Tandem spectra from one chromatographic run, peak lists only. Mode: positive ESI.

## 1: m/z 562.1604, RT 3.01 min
133.0641 12
161.0593 100
162.0628 9
163.0374 4
177.0540 7
193.0385 3
193.0855 79
194.0886 5

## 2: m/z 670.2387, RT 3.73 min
158.9960 20
161.0592 48
177.0089 16
203.0529 70
367.1910 22
375.1812 42
407.1862 16
409.1988 17
425.1962 100
426.1982 24
427.2108 19
449.1944 18
471.2015 53
472.2069 15
493.1816 24
511.1953 16
543.1886 38
544.1943 17
587.1794 55
588.1850 18
622.0286 20
629.2590 24

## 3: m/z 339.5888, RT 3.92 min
117.0334 11
135.0439 7
145.0283 58
147.0417 15
149.0581 5
153.0169 29
163.0345 6
177.0542 100
178.0582 11
191.0318 7
219.0231 8
237.0293 5
273.0762 40
274.0833 7
321.0976 5

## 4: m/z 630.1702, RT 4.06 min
85.0292 4
129.0541 6
147.0672 3
153.0186 9
177.0536 4
303.0858 100
304.0890 15
305.0923 3
325.0716 5
331.0695 5
331.0981 8
359.0464 3
377.0532 7
395.0641 7
401.0853 3
419.0609 3
465.1384 3
476.1159 20
477.1209 3
483.1114 4
503.0833 4
521.0930 4

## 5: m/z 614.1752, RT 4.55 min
153.0192 27
219.0190 11
245.0565 11
257.0371 8
287.0901 100
288.0946 11
303.0868 23
309.0759 12
315.0701 13
317.0691 10
331.1004 53
343.0447 9
361.0573 17
379.0705 29
380.0675 7
403.0703 9
408.1556 10
460.1227 27
483.1121 26
487.0918 14
505.1003 15
612.1686 7

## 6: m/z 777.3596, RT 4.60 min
163.0389 100
164.0432 36
177.0540 14
183.1499 30
211.1458 20
233.0935 14
273.0748 8
294.1817 24
295.1123 8
303.0858 21
304.0853 9
309.0975 49
310.1013 34
311.1029 11
312.1912 35
335.1371 32
443.2392 8
466.1748 14
567.2218 11
759.3473 11
760.3410 17
777.3561 29

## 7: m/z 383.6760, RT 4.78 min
107.0489 6
136.0745 3
260.1314 2
287.1385 3
298.1312 4
304.1307 5
313.1351 6
318.1258 2
326.1619 6
341.1702 2
354.6723 5
355.1767 2
360.6720 8
361.1700 6
368.6706 14
369.1739 8
369.6785 7
370.1800 4
374.6709 34
375.1727 18
375.6730 3
383.6757 100

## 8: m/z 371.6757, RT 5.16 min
211.0945 12
212.1065 11
230.1183 17
257.1084 15
262.1246 13
270.1164 13
279.1215 14
285.1420 35
299.1402 19
305.1390 11
326.6585 43
327.1594 13
328.1512 24
335.6654 26
336.1664 12
340.6589 66
341.1615 20
349.6615 88
350.1637 24
362.6710 37
363.1753 15
371.6752 100

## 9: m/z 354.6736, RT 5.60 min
135.0434 8
205.0905 5
255.0958 8
277.1400 7
281.1364 5
284.1326 20
289.1261 10
292.1456 11
305.1415 6
332.1639 6
340.6783 25
341.1768 8
345.6643 7
354.6751 100

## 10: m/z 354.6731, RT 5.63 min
120.0804 8
188.0691 9
189.0592 4
214.0956 6
227.1040 5
239.1268 5
250.1060 4
262.1053 7
268.1335 5
284.1326 15
292.1503 7
298.1344 5
305.1579 11
312.1659 7
332.1647 14
340.6770 15
341.1730 8
354.6720 100

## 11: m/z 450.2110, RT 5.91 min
382.0664 4
397.0868 4
425.0860 100
433.1566 3
440.1102 19

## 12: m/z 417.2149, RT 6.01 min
286.1404 3
290.1317 12
298.1485 4
304.1320 5
332.1616 3
341.1651 3
346.6775 15
347.1695 9
354.6867 4
360.1761 3
360.6714 3
361.1800 3
365.1510 5
374.7056 5
388.7038 3
389.0864 8
390.0926 4
394.7059 6
403.2151 13
403.7216 7
408.2124 6
417.2152 100

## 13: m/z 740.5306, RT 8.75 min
95.0853 3
123.1172 5
184.0724 22
263.2377 11
306.2786 6
337.2701 6
365.1027 3
597.4885 6
598.4899 3
599.5017 100
600.5044 34
601.5001 5

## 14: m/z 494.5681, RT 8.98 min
494.5651 100

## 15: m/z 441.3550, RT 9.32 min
438.5033 30
439.5080 16
441.3550 100

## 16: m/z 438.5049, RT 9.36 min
242.2825 4
438.5031 100

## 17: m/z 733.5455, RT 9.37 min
120.9654 2
164.0080 4
184.0731 17
185.0790 1
186.0765 1
575.5047 2
597.4865 3
695.4622 2
730.5458 1
733.5435 100

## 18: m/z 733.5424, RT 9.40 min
120.9649 2
164.0087 7
184.0728 29
185.0793 2
239.2360 1
575.5024 6
597.4872 6
695.4650 3
730.5437 2
731.5353 2
733.5430 100

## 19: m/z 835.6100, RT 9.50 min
146.9808 1
169.1917 1
184.0731 1
239.2364 1
261.2200 2
313.2730 1
516.1571 1
573.4865 15
574.4916 8
575.4963 2
576.5106 1
577.5148 1
745.3707 1
835.6129 100

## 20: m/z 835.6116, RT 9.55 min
314.2809 2
474.1529 2
490.1450 3
573.4875 34
574.4904 12
575.4992 7
778.5450 5
820.4186 2
833.6043 4
835.6133 100

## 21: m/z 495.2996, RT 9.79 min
184.0723 6
492.5506 4
495.3017 100

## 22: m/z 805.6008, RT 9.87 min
146.9809 6
164.9920 1
184.0751 2
263.2374 1
365.1045 1
549.4896 1
599.5071 2
600.5024 1
603.5357 1
621.4860 6
622.4871 2
745.4800 6
746.4813 2
747.4863 1
803.5844 1
805.6006 100

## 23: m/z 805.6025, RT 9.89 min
86.0972 1
146.9808 7
184.0739 5
300.2925 1
365.0997 1
465.2434 1
502.3350 1
549.4915 1
599.4995 2
600.5079 1
603.5388 1
621.4180 1
621.4868 8
622.4944 3
623.4899 1
745.4777 7
746.4950 2
747.4761 1
803.5966 1
805.6011 100

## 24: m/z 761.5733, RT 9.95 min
120.9646 1
164.0084 1
184.0729 42
185.0759 4
186.0766 1
575.4997 1
623.5004 1
758.0181 2
758.5342 2
758.5592 3
759.5708 2
761.5746 100

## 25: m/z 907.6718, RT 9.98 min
73.0659 1
164.0097 1
257.2453 1
305.9810 10
306.9843 3
307.9810 1
365.1074 2
603.5366 11
604.5441 5
605.5447 1
736.5318 8
737.5417 3
738.5219 2
739.5142 1
904.4918 4
905.4868 3
905.6771 1
907.6682 100

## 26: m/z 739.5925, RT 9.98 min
85.1018 3
89.0579 3
95.0853 2
164.0072 5
184.0726 27
261.2208 3
267.2695 4
304.2632 5
306.2780 12
335.2588 3
341.3063 5
575.5026 4
597.4861 8
598.4897 3
599.5016 11
600.5066 4
601.5192 100
602.5214 30
603.5260 6
695.4637 3
736.5322 93
737.5364 48

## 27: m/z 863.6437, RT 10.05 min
175.1368 1
283.0198 2
305.9835 1
337.2743 1
365.1069 2
521.3154 1
575.5024 1
577.5148 1
804.5543 1
860.5302 1
860.7189 1
861.6424 6
863.6436 100

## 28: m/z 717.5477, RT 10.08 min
95.0857 1
109.1019 1
123.1141 1
239.2383 2
263.2376 2
282.2793 2
306.2791 2
313.2726 2
337.2733 2
536.5023 2
573.4937 1
575.5053 49
576.5095 16
577.5123 5
717.5485 100

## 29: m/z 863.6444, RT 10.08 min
245.9206 1
283.0175 2
284.0185 1
285.0260 1
365.1028 2
575.5005 1
576.5110 1
577.5109 1
600.5024 1
603.5603 1
860.5228 1
861.6467 5
863.6431 100

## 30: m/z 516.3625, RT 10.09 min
505.3250 5
516.3635 100

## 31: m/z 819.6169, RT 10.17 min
365.1036 1
591.4914 1
592.5028 1
817.5103 1
817.6209 1
819.6176 100

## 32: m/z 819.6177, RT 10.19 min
591.4987 3
592.4969 2
816.0538 1
817.5096 1
817.6005 1
819.6169 100

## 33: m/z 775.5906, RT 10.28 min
97.1028 1
123.1127 1
135.1147 1
149.1310 1
184.0735 6
185.0743 1
243.2109 1
245.2237 1
261.2220 2
335.2583 6
339.2879 9
340.2942 1
365.1033 1
599.4989 2
600.5122 1
617.5121 2
775.5915 100

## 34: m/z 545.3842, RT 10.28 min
494.0041 7
545.3828 100

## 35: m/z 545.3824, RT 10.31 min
188.9725 4
505.3387 4
545.3837 100

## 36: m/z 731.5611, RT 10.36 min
81.0686 3
109.1010 3
137.1328 3
184.0739 7
253.2504 2
263.2337 3
306.2747 4
327.2911 3
337.2750 3
589.4001 3
589.5192 100
590.5238 37
591.5275 10
592.5233 2
603.5294 2
731.5645 100

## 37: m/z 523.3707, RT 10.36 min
248.2382 6
520.5818 7
521.5806 7
523.3698 100

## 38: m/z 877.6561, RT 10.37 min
286.9892 7
304.9946 1
305.9819 1
365.1052 6
366.1061 1
575.5078 2
576.4951 1
875.6680 1
877.6573 100

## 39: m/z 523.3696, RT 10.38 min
203.0546 6
381.3351 6
520.5844 6
523.3712 100

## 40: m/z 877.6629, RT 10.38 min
286.9890 4
305.9792 1
365.1016 6
366.1077 1
575.5035 2
576.5092 1
603.5444 1
875.6295 1
875.6721 1
877.6595 100

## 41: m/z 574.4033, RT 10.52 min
123.1159 6
239.2368 4
571.0463 4
572.0341 8
574.4066 100

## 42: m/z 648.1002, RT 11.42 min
351.2275 4
365.0971 5
632.4237 9
648.1027 100

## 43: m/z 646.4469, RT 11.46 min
203.0533 66
365.1017 89
493.0118 61
496.3192 55
621.4139 71
643.7642 100

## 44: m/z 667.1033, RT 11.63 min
365.1073 35
475.2776 8
533.3304 12
563.3787 10
649.4221 9
651.4446 8
667.1061 100

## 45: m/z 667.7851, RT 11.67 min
365.1026 16
409.2680 7
417.2475 7
452.2858 4
475.2852 6
510.3237 7
649.4046 5
651.4351 4
651.7642 8
652.1146 4
667.7824 100

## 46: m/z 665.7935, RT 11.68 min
365.1036 100
438.2931 34
533.3282 28
591.3635 30
651.4283 42
651.7623 26
652.4423 27
662.7344 30

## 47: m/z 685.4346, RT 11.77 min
365.1013 1
496.2749 1
667.4416 1
685.4358 100

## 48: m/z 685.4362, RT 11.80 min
665.4672 1
685.4360 100

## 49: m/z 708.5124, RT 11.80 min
365.1044 15
439.2052 16
440.2033 4
495.2661 65
496.2691 22
497.2729 4
551.3291 89
552.3287 25
553.3406 6
607.3907 100
608.3970 37
609.3961 9
663.4528 89
664.4548 42
665.4586 11
705.7899 5
706.1411 4
708.5175 5

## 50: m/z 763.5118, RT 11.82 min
101.0711 100
184.0392 3
184.0726 43
185.0755 13
186.0767 5
195.0027 16
365.1071 8
573.4848 5
663.4532 3
760.5913 6

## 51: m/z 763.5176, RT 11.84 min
101.0708 42
184.0731 100
185.0762 20
186.0762 5
195.0025 20
365.1067 12
573.4742 8
575.4991 6
760.5743 9

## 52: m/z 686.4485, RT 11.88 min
365.1046 7
417.2448 4
423.7573 4
510.3291 4
533.3324 5
539.3463 4
591.3730 3
670.7852 8
683.4302 4
686.4518 100

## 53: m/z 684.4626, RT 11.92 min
81.0337 53
365.0945 74
394.2469 83
423.2687 71
475.2860 54
476.2970 59
481.8093 57
649.4196 100
670.7876 55
671.4451 61

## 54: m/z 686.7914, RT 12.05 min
615.4930 6
616.4977 10
683.4431 6
686.7945 100

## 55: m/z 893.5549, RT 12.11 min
538.2297 2
539.2407 100
540.2433 37
541.2432 7
583.2332 5
614.2498 5
615.2557 30
616.2593 11
617.2665 3
893.5554 43

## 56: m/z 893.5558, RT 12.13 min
539.2411 100
540.2452 37
541.2454 5
583.2262 3
614.2486 4
615.2559 27
616.2588 12
893.5552 34

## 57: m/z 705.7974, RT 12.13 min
365.1026 11
365.2176 5
394.2451 5
423.2644 9
452.7853 7
475.2941 6
481.2970 4
481.8086 6
510.3271 5
533.3256 7
568.3698 5
591.3664 4
641.5092 17
649.4168 7
690.1208 10
705.8013 100

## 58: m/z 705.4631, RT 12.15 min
117.0898 6
337.2714 4
365.1052 13
417.2488 9
423.2675 7
423.7629 7
475.2868 8
481.3047 7
533.3283 5
591.3664 4
641.5107 23
642.5375 5
649.4100 7
650.4161 5
690.1293 8
690.4593 12
690.7993 6
705.4609 100

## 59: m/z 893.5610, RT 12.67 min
538.2297 3
539.2415 100
540.1829 3
540.2452 40
541.2507 6
583.2332 4
614.2416 4
615.2569 50
616.2604 24
617.2667 4
893.5553 64

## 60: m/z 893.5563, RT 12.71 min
539.2407 100
540.2418 24
541.2444 6
583.2288 6
614.2391 3
615.2581 45
616.2610 17
617.2596 5
893.5551 62

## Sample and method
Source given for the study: food metagenome
Acquired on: maXis
Preparation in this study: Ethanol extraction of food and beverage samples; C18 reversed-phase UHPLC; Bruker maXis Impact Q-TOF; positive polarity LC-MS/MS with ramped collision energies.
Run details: material: food and beverage; extract: ethanol; method: C18 RP-UHPLC, Bruker maXis Impact Q-TOF, positive mode LC-MS/MS
Project: Global Foodomics dataset 3500
Tags: food
Accession: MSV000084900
